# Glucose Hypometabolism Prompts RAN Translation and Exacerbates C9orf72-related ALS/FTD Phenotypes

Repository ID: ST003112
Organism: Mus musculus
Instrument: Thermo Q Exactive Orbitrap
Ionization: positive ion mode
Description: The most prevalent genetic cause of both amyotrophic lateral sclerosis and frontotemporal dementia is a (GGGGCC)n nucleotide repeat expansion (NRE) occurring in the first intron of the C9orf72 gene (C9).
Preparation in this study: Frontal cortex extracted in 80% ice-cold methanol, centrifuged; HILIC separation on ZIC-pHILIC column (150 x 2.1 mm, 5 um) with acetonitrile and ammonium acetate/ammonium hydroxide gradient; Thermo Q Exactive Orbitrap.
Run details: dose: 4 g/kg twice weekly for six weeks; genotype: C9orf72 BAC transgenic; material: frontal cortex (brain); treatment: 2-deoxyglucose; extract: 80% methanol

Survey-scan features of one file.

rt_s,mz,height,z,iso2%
176,269.159,3.7e4,-,-
176,181.097,3.6e4,-,-
176,258.205,3.5e4,-,-
177,516.297,3.0e5,1,-
177,480.276,2.1e5,1,-
177,267.131,1.8e5,-,-
177,227.138,1.7e5,-,-
177,538.279,1.5e5,1,-
177,498.287,1.4e5,1,-
177,323.108,1.3e5,-,-
177,164.073,1.2e5,-,-
177,345.179,9.4e4,-,-
177,213.123,8.6e4,-,-
177,342.237,8.5e4,-,-
177,145.097,7.8e4,-,-
177,311.195,7.7e4,-,-
177,534.310,7.4e4,-,-
177,265.154,7.3e4,-,-
177,303.201,6.9e4,-,-
177,167.106,6.7e4,-,-
177,286.200,6.0e4,-,-
177,364.186,5.8e4,-,-
177,515.313,5.6e4,-,-
177,400.268,5.0e4,-,-
177,309.180,4.8e4,-,-
177,369.248,4.7e4,-,-
177,403.232,4.6e4,-,-
177,497.302,4.1e4,-,-
177,439.290,3.6e4,-,-
177,262.216,3.6e4,-,-
178,323.224,1.7e5,-,-
178,490.284,1.2e5,-,-
178,230.174,1.1e5,-,-
178,202.107,8.4e4,-,-
178,274.200,5.8e4,-,-
178,214.143,5.4e4,-,-
178,333.143,4.6e4,-,-
178,248.163,4.6e4,-,-
178,199.118,3.7e4,-,-
178,332.242,3.5e4,-,-
180,281.094,1.7e5,-,-
180,168.113,6.4e4,-,-
180,206.138,5.7e4,-,-
180,560.260,5.5e4,-,-
180,263.142,4.9e4,-,-
180,294.242,4.8e4,-,-
181,238.143,3.9e4,-,-
181,142.097,3.7e4,-,-
182,250.216,4.0e5,1,-
184,206.190,3.2e5,1,-
188,298.096,4.1e5,1,-
188,231.169,1.2e5,-,-
189,446.258,7.5e4,-,-
193,260.185,1.1e5,1,-
197,219.174,2.6e5,-,-
198,220.169,8.3e4,-,-
198,145.985,4.1e4,-,-
199,184.060,2.2e5,1,-
200,97.076,4.6e5,-,-
200,123.049,1.4e5,-,-
200,120.065,1.0e5,-,-
200,151.086,6.9e4,-,-
200,276.026,6.7e4,-,-
202,79.021,5.1e4,-,-
203,123.047,7.1e4,-,-
203,123.046,6.7e4,-,-
203,123.064,5.4e4,-,-
203,140.143,3.5e4,-,-
204,120.065,1.1e5,-,-
205,123.050,4.0e5,-,-
208,97.076,5.4e5,1,-
208,131.118,5.0e4,-,-
209,123.061,1.8e5,-,-
209,123.062,1.4e5,-,-
210,296.098,5.2e5,1,-
210,236.200,1.5e5,-,-
210,192.174,1.4e5,1,-
210,144.174,1.2e5,1,-
210,139.123,6.7e4,-,-
210,278.210,5.0e4,-,-
210,220.177,4.0e4,-,-
211,280.226,1.9e5,-,-
211,144.065,1.8e5,-,-
213,119.060,1.6e5,-,-
213,79.041,7.7e4,-,-
213,271.165,4.3e4,-,-
213,377.228,3.8e4,-,-
214,185.091,5.6e4,-,-
214,136.039,4.0e4,-,-
215,175.047,9.6e4,-,-
215,281.229,3.9e4,-,-
218,154.049,2.2e5,1,-
218,177.065,2.0e5,-,-
218,150.127,7.1e4,-,-
218,206.153,6.5e4,-,-
218,158.190,4.7e4,-,-
218,264.195,4.2e4,-,-
218,97.039,3.6e4,-,-
219,143.117,8.2e4,-,-
219,150.077,4.8e4,-,-
220,150.058,3.2e5,-,-
220,202.179,3.9e4,-,-
222,235.118,7.3e4,-,-
223,131.081,7.9e4,-,-
223,191.081,5.4e4,-,-
227,167.092,2.6e5,-,-
227,178.158,1.6e5,1,-
227,224.127,4.3e4,-,-
227,162.112,3.7e4,-,-
228,169.058,3.5e4,-,-
230,127.086,2.2e5,-,-
231,126.127,4.9e5,1,-
231,147.076,2.2e5,1,-
231,133.076,8.0e4,-,-
231,184.107,4.0e4,-,-
232,148.096,1.7e5,1,-
234,170.092,1.5e5,-,-
234,243.046,4.0e4,-,-
235,141.102,3.3e5,1,-
240,223.188,1.7e5,-,-
240,140.070,5.8e4,-,-
240,193.108,3.7e4,-,-
242,266.210,3.0e5,1,-
242,402.232,7.9e4,-,-
242,248.001,5.8e4,-,-
246,143.081,1.5e5,-,-
246,226.019,1.2e5,-,-
247,249.126,6.0e4,-,-
247,158.092,4.3e4,-,-
249,118.122,1.0e5,-,-
249,183.073,7.6e4,-,-
250,140.081,1.1e5,-,-
250,256.132,7.7e4,1,-
251,142.097,3.5e4,-,-
254,170.081,8.9e4,-,-
255,164.143,3.2e5,1,-
255,157.169,4.1e4,-,-
257,212.102,9.1e4,-,-
258,174.148,2.0e5,1,-
258,151.061,3.9e4,-,-
259,75.055,4.9e4,-,-
261,102.066,7.9e4,-,-
262,199.080,3.9e5,1,-
262,136.112,1.4e5,-,-
262,149.071,1.1e5,-,-
264,226.129,3.5e4,-,-
265,252.195,1.9e5,1,-
265,162.127,6.9e4,-,-
266,328.211,2.1e5,1,-
266,144.927,5.3e4,-,-
266,130.153,5.1e4,-,-
268,252.108,2.0e5,-,-
272,178.122,2.3e5,1,-
272,358.206,1.8e5,1,-
273,130.163,6.7e4,-,-
273,166.122,3.6e4,-,-
274,295.164,6.2e4,-,-
274,132.165,4.4e4,-,-
276,128.070,1.2e5,-,-
276,130.165,3.9e4,-,-
277,150.066,4.6e4,-,-
278,116.070,4.2e5,1,-
278,145.097,1.1e5,-,-
278,113.071,9.8e4,-,-
280,125.090,4.8e4,-,-
280,264.158,4.4e4,-,-
280,176.143,4.1e4,-,-
281,194.153,2.7e5,-,-
281,241.090,1.6e5,-,-
281,219.108,7.9e4,-,-
281,128.081,4.2e4,-,-
282,217.154,8.4e4,-,-
282,192.068,4.9e4,-,-
282,186.127,4.4e4,-,-
282,257.148,4.3e4,-,-
284,137.045,1.4e5,-,-
284,162.058,4.6e4,-,-
284,155.154,3.5e4,-,-
285,156.998,3.7e4,-,-
286,238.179,5.3e5,1,-
286,162.076,1.5e5,-,-
286,134.081,1.2e5,-,-
286,284.163,8.9e4,-,-
286,215.053,5.1e4,-,-
288,145.072,2.1e5,-,-
288,297.082,2.1e5,1,-
288,244.153,1.4e5,1,-
288,319.064,9.3e4,-,-
288,195.157,3.5e4,-,-
289,266.138,1.6e5,1,-
290,201.138,7.6e4,-,-
290,235.151,3.7e4,-,-
292,131.089,4.5e4,-,-
293,273.072,3.7e5,1,7
293,447.212,3.8e4,-,-
294,155.070,2.1e5,1,-
294,122.547,6.6e4,-,-
294,139.017,5.8e4,-,-
296,293.169,1.8e5,1,-
296,232.169,8.4e4,1,-
296,111.044,6.2e4,-,-
296,279.080,4.4e4,-,-
296,305.084,3.5e4,-,-
297,314.180,3.6e5,1,-
297,240.101,1.9e5,-,-
297,297.153,6.8e4,-,-
297,319.135,4.5e4,-,-
297,182.190,4.0e4,-,-
298,210.112,1.4e5,-,-
298,283.102,1.2e5,-,-
298,222.004,9.4e4,-,-
298,204.994,6.9e4,-,-
298,200.106,3.6e4,-,-
300,151.061,1.5e5,-,-
300,146.018,3.9e4,-,-
301,335.020,5.8e4,-,-
301,187.107,3.9e4,-,-
302,377.144,7.3e4,-,-
302,215.113,4.1e4,-,-
302,549.318,4.0e4,-,-
303,148.112,3.9e4,-,-
305,136.050,8.0e4,-,-
305,425.237,5.2e4,-,-
305,170.128,3.8e4,-,-
306,95.060,6.1e5,-,-
306,102.127,4.3e5,-,-
306,164.106,1.8e5,-,-
306,111.091,9.3e4,-,-
306,341.156,7.9e4,-,-
306,180.044,6.2e4,-,-
306,193.133,5.3e4,-,-
306,371.079,5.0e4,-,-
306,116.143,4.6e4,-,-
306,176.139,4.4e4,-,-
307,372.076,2.1e5,1,-
307,130.122,1.5e5,-,-
307,200.164,1.1e5,-,-
307,143.117,7.5e4,-,-
307,170.080,6.9e4,-,-
307,152.143,6.8e4,-,-
307,154.122,6.0e4,-,-
307,170.153,5.8e4,-,-
307,263.139,5.2e4,-,-
307,169.133,4.3e4,-,-
307,192.114,4.0e4,-,-
307,158.081,3.8e4,-,-
308,203.138,3.2e5,1,-
308,212.113,1.6e5,-,-
308,312.129,9.7e4,-,-
308,415.264,9.5e4,-,-
308,390.087,8.3e4,-,-
308,461.179,7.2e4,-,-
308,170.117,5.3e4,-,-
308,190.122,5.2e4,-,-
308,351.201,4.6e4,-,-
308,145.133,4.3e4,-,-
310,144.138,3.4e5,-,-
310,218.211,6.8e4,-,-
310,186.148,6.8e4,-,-
310,310.132,6.4e4,-,-
310,250.179,6.4e4,-,-
310,483.290,5.4e4,-,-
310,184.111,5.3e4,-,-
310,103.131,5.2e4,-,-
310,167.092,5.0e4,-,-
311,294.099,5.4e5,1,-
311,213.123,1.0e5,-,-
311,481.186,9.4e4,-,-
311,188.127,9.1e4,-,-
311,152.081,7.4e4,-,-
311,230.211,6.6e4,-,-
311,426.167,6.1e4,-,-
311,133.048,4.6e4,-,-
312,124.112,1.8e5,-,-
312,192.137,1.8e5,-,-
312,140.143,7.7e4,-,-
312,144.174,6.9e4,-,-
312,186.112,6.4e4,-,-
312,840.247,5.9e4,-,-
313,312.110,4.8e5,-,-
313,391.282,3.2e5,-,-
313,536.163,3.0e5,-,-
313,140.001,2.7e5,-,-
313,270.146,2.4e5,-,-
313,102.091,2.2e5,-,-
313,119.035,1.1e5,-,-
313,186.184,9.9e4,-,-
313,228.231,9.8e4,-,-
313,176.037,8.8e4,-,-
313,201.123,7.2e4,-,-
314,242.112,2.2e5,-,-
314,140.070,1.5e5,-,-
314,566.168,9.9e4,-,-
314,73.028,9.1e4,-,-
314,126.102,3.9e4,-,-
314,818.265,3.8e4,-,-
314,73.027,3.7e4,-,-
316,224.163,5.0e5,-,-
316,237.167,4.3e5,-,-
316,268.079,4.0e5,-,-
316,112.086,2.8e5,-,-
316,407.097,2.3e5,-,-
316,542.188,1.4e5,-,-
316,136.054,1.2e5,-,-
316,249.165,6.4e4,-,-
317,366.071,1.5e5,-,-
317,227.074,1.1e5,-,-
317,564.169,7.5e4,-,-
317,514.191,7.3e4,-,-
317,175.118,3.6e4,-,-
318,309.129,5.6e5,-,-
318,565.167,3.5e5,-,-
318,633.167,1.8e5,1,-
318,573.145,1.2e5,-,-
318,149.037,4.3e4,-,-
319,234.076,5.5e5,-,-
319,587.148,2.7e5,1,-
319,178.071,1.2e5,-,-
319,230.139,9.6e4,-,-
319,158.128,7.7e4,-,-
319,71.012,3.7e4,-,-
320,268.126,4.8e5,-,-
320,210.087,2.6e5,-,-
320,161.066,2.0e5,-,-
320,298.114,1.5e5,-,-
320,448.073,1.3e5,-,-
320,250.050,1.2e5,-,-
320,199.022,1.1e5,-,-
320,586.151,9.2e4,-,-
321,293.102,1.5e5,-,-
321,268.012,9.3e4,-,-
321,268.199,9.2e4,-,-
321,254.148,6.6e4,-,-
323,311.113,1.6e5,-,-
323,136.055,1.4e5,-,-
323,268.221,1.0e5,-,-
323,257.112,9.3e4,-,-
323,313.112,7.6e4,-,-
323,120.055,6.9e4,-,-
324,136.112,3.1e5,-,-
324,225.095,2.6e5,-,-
324,134.117,2.1e5,-,-
324,169.069,2.1e5,-,-
324,143.081,1.3e5,-,-
324,104.992,8.7e4,-,-
324,388.052,6.3e4,-,-
324,224.074,6.2e4,-,-
324,236.159,4.0e4,-,-
324,231.132,3.7e4,-,-
325,203.113,1.1e5,-,-
325,316.160,9.9e4,-,-
325,261.167,9.4e4,-,-
325,194.084,7.2e4,-,-
325,245.112,4.8e4,-,-
325,307.201,4.6e4,-,-
326,229.154,5.6e5,1,-
326,136.055,2.6e5,-,-
326,258.108,2.4e5,-,-
326,147.087,1.5e5,-,-
326,112.050,1.3e5,-,-
326,103.086,6.7e4,-,-
326,301.138,5.0e4,-,-
326,232.169,4.0e4,-,-
326,238.170,3.8e4,-,-
326,408.100,3.6e4,-,-
327,128.953,3.1e5,-,-
327,347.148,2.9e5,-,-
327,372.076,2.0e5,-,-
327,119.035,1.1e5,-,-
327,211.068,7.3e4,-,-
327,268.168,6.0e4,-,-
327,371.080,5.0e4,-,-
327,125.090,4.6e4,-,-
327,133.076,3.9e4,-,-
329,160.061,1.5e5,-,-
329,225.167,6.7e4,-,-
329,362.205,5.5e4,-,-
329,134.096,5.3e4,-,-
329,187.122,4.7e4,-,-
329,145.097,4.0e4,-,-
330,276.179,1.7e5,-,-
330,268.127,1.3e5,-,-
330,129.138,7.5e4,-,-
330,245.149,6.5e4,-,-
330,189.086,3.5e4,-,-
331,136.067,3.0e5,-,-
331,266.195,1.5e5,-,-
331,112.112,8.8e4,-,-
331,199.122,8.4e4,-,-
331,165.113,7.9e4,-,-
331,136.070,7.8e4,-,-
331,180.101,5.7e4,-,-
331,303.201,5.1e4,-,-
331,158.043,4.9e4,-,-
331,239.009,4.5e4,-,-
331,142.159,4.4e4,-,-
332,166.086,1.1e5,-,-
332,206.991,5.1e4,-,-
332,264.122,4.5e4,-,-
334,249.120,3.4e5,1,-
